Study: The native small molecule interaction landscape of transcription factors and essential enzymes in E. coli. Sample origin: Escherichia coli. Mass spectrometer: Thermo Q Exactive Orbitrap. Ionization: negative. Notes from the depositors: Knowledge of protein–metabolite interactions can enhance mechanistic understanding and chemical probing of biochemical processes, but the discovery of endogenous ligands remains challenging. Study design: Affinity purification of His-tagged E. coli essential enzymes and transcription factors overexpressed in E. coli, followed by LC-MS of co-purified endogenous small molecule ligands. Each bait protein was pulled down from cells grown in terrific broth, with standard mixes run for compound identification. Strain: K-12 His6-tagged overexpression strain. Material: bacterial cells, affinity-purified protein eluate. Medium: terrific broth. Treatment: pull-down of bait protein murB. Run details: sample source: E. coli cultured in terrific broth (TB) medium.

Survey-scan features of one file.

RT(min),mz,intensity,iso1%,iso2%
8.30,341.109,3.1e5,-,-
8.31,364.270,2.9e5,-,-
8.33,193.071,3.1e6,7,-
8.33,267.091,2.8e6,-,-
8.33,165.040,2.2e6,-,-
8.33,251.059,8.1e5,-,-
8.33,149.008,6.4e5,-,-
8.33,268.090,3.5e5,-,-
8.33,194.071,3.3e5,-,-
8.33,269.087,2.8e5,-,-
8.33,166.039,2.3e5,-,-
8.33,177.040,1.7e5,-,-
8.33,557.369,1.5e5,-,-
8.33,513.342,1.5e5,-,-
8.35,329.288,1.3e7,21,2
8.35,345.283,2.9e5,-,-
8.35,343.303,1.4e5,-,-
8.37,1117.680,4.7e5,58,-
8.37,1161.706,3.3e5,63,-
8.37,1205.732,1.8e5,86,-
8.39,205.159,4.2e6,16,-
8.39,941.575,1.2e6,58,18
8.39,853.523,1.1e6,52,16
8.39,809.497,9.5e5,44,-
8.39,985.601,9.4e5,64,22
8.39,1029.628,7.7e5,69,23
8.39,1073.653,6.6e5,57,20
8.39,765.470,4.9e5,44,-
8.39,721.444,2.1e5,-,-
8.41,897.549,1.3e6,57,15
8.41,297.047,6.6e5,-,-
8.41,401.327,1.5e5,-,-
8.43,327.309,1.2e7,21,3
8.43,331.284,4.9e5,24,-
8.43,357.283,3.7e5,17,-
8.43,301.165,1.5e5,-,-
8.45,955.591,2.6e5,60,-
8.45,911.565,2.4e5,-,-
8.45,999.618,1.9e5,-,-
8.45,1043.643,1.8e5,-,-
8.45,823.513,1.4e5,-,-
8.53,615.374,1.9e5,-,-
8.55,219.175,1.3e6,15,-
8.57,387.275,1.7e6,27,14
8.57,154.946,6.1e5,-,-
8.57,391.234,4.5e5,27,-
8.57,449.221,2.4e5,-,-
8.57,135.893,1.5e5,-,-
8.59,150.988,8.4e5,-,-
8.59,226.986,3.4e5,-,-
8.59,343.267,2.4e5,-,-
8.59,447.242,2.0e5,-,-
8.59,327.236,1.3e5,-,-
8.61,403.270,9.2e5,23,-
8.61,419.265,3.4e5,-,-
8.61,443.242,3.0e5,-,-
8.61,152.967,2.6e5,-,-
8.61,463.238,1.7e5,-,-
8.61,355.176,1.5e5,-,-
8.63,405.286,3.9e7,27,5
8.63,331.267,5.2e6,19,4
8.63,479.304,2.8e6,35,-
8.63,403.306,2.0e6,25,-
8.63,407.265,1.7e6,23,-
8.63,168.998,1.3e6,-,-
8.63,465.252,1.1e6,29,12
8.63,477.325,7.0e5,35,-
8.63,329.251,6.4e5,23,-
8.63,461.294,5.0e5,-,-
8.63,481.283,2.5e5,39,-
8.63,467.231,2.3e5,-,-
8.63,467.285,2.0e5,-,-
8.63,175.060,1.7e5,-,-
8.63,714.507,1.7e5,-,-
8.63,108.995,1.7e5,-,-
8.63,203.092,1.5e5,-,-
8.63,387.239,1.4e5,-,-
8.65,169.031,3.6e5,-,-
8.65,155.001,1.5e5,-,-
8.65,169.998,1.4e5,-,-
8.65,525.219,1.4e5,-,-
8.67,152.985,1.4e5,-,-
8.70,507.478,2.4e5,-,-
8.72,449.294,3.9e5,-,-
8.72,432.296,2.8e5,44,-
8.72,419.301,2.8e5,-,-
8.72,437.240,1.9e5,-,-
8.74,167.019,8.8e5,-,-
8.74,483.262,6.3e5,33,-
8.74,688.491,5.3e5,39,-
8.74,465.270,2.9e5,-,-
8.74,193.071,2.8e5,-,-
8.74,433.316,2.6e5,-,-
8.74,321.192,2.5e5,-,-
8.74,295.122,2.4e5,-,-
8.74,367.197,2.3e5,-,-
8.74,538.292,1.7e5,-,-
8.74,715.591,1.6e5,-,-
8.74,409.244,1.5e5,-,-
8.74,265.032,1.4e5,-,-
8.74,385.186,1.4e5,-,-
8.86,697.291,2.6e6,37,-
8.86,681.296,1.7e6,36,-
8.86,385.295,2.2e5,-,-
8.88,462.295,1.9e5,-,-
8.88,641.572,1.4e5,-,-
8.97,433.244,2.0e5,-,-
8.97,523.239,1.9e5,-,-
9.01,375.257,5.8e5,24,-
9.01,391.288,4.6e5,-,-
9.01,793.568,4.3e5,77,-
9.01,501.229,2.8e5,-,-
9.01,265.035,1.7e5,-,-
9.01,556.303,1.4e5,-,-
9.03,140.985,8.3e5,-,-
9.15,331.176,1.7e5,-,-
9.17,454.272,2.8e5,-,-
9.17,265.261,1.9e5,-,-
9.17,528.247,1.3e5,-,-
9.28,301.092,1.5e5,-,-
9.28,311.150,1.4e5,-,-
9.30,453.270,8.9e5,-,-
9.30,511.257,8.3e5,31,-
9.30,435.260,7.2e5,28,-
9.30,367.243,2.8e5,-,-
9.30,702.507,2.0e5,-,-
9.32,379.279,1.8e5,-,-
9.32,451.035,1.6e5,-,-
9.40,247.118,1.4e5,-,-
9.48,825.107,6.3e5,-,-
9.48,265.036,1.7e5,-,-
9.51,110.023,1.4e5,-,-
9.51,154.050,1.3e5,-,-
9.59,439.246,1.4e5,-,-
9.59,135.893,1.3e5,-,-
9.63,525.328,5.0e5,-,-
9.63,533.333,1.6e5,-,-
9.67,451.036,1.8e5,-,-
9.71,510.299,1.3e5,-,-
9.75,1026.253,4.0e5,80,-
9.75,166.039,3.1e5,-,-
9.75,665.298,1.5e5,-,-
9.75,451.029,1.4e5,-,-
9.77,165.040,2.7e6,6,8
9.77,313.078,8.3e5,20,18
9.77,1025.252,3.4e5,-,-
9.77,265.259,1.8e5,-,-
9.77,611.309,1.3e5,-,-
